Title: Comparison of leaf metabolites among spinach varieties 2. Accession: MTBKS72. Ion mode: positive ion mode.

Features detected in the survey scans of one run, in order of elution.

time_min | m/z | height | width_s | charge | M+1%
27.30 | 327.682 | 1.5e4 | 20 | - | -
27.30 | 521.106 | 1.5e4 | 7 | - | -
27.30 | 223.533 | 1.3e4 | 51 | - | -
27.30 | 215.332 | 1.1e4 | 15 | - | -
27.33 | 921.365 | 3.5e4 | 10 | - | -
27.33 | 394.888 | 2.8e4 | 29 | - | -
27.33 | 460.700 | 2.7e4 | 7 | - | -
27.33 | 502.582 | 2.3e4 | 34 | - | -
27.36 | 359.755 | 1.6e4 | 17 | - | -
27.36 | 327.678 | 1.4e4 | 10 | - | -
27.36 | 932.489 | 1.3e4 | 17 | - | -
27.36 | 368.552 | 1.3e4 | 18 | - | -
27.38 | 552.820 | 2.3e4 | 10 | - | -
27.38 | 394.875 | 2.0e4 | 13 | - | -
27.41 | 552.810 | 3.1e4 | 12 | - | -
27.41 | 789.724 | 3.1e4 | 13 | - | -
27.41 | 825.389 | 2.1e4 | 15 | 1 | 48
27.41 | 502.558 | 1.7e4 | 12 | - | -
27.44 | 187.133 | 1.8e4 | 8 | - | -
27.44 | 811.388 | 1.2e4 | 89 | - | -
27.44 | 266.233 | 1.2e4 | 66 | - | -
27.47 | 187.133 | 1.8e4 | 10 | - | -
27.47 | 405.207 | 1.5e4 | 188 | - | -
27.47 | 382.030 | 1.2e4 | 51 | - | -
27.49 | 179.868 | 1.2e4 | 25 | - | -
27.52 | 269.798 | 1.7e4 | 8 | - | -
27.52 | 368.527 | 1.1e4 | 14 | - | -
27.52 | 327.686 | 1.1e4 | 31 | - | -
27.55 | 541.612 | 2.6e4 | 11 | - | -
27.55 | 236.184 | 2.4e4 | 59 | - | -
27.55 | 539.593 | 1.8e4 | 16 | - | -
27.55 | 215.843 | 1.6e4 | 37 | - | -
27.55 | 376.033 | 1.1e4 | 29 | - | -
27.55 | 154.173 | 1.1e4 | 15 | - | -
27.58 | 552.798 | 3.1e4 | 16 | - | -
27.58 | 394.857 | 2.5e4 | 14 | - | -
27.61 | 266.233 | 1.0e4 | 53 | - | -
27.64 | 1456.655 | 3.1e4 | 6 | 1 | 55
27.64 | 541.281 | 3.1e4 | 27 | - | -
27.64 | 425.241 | 2.3e4 | 49 | - | -
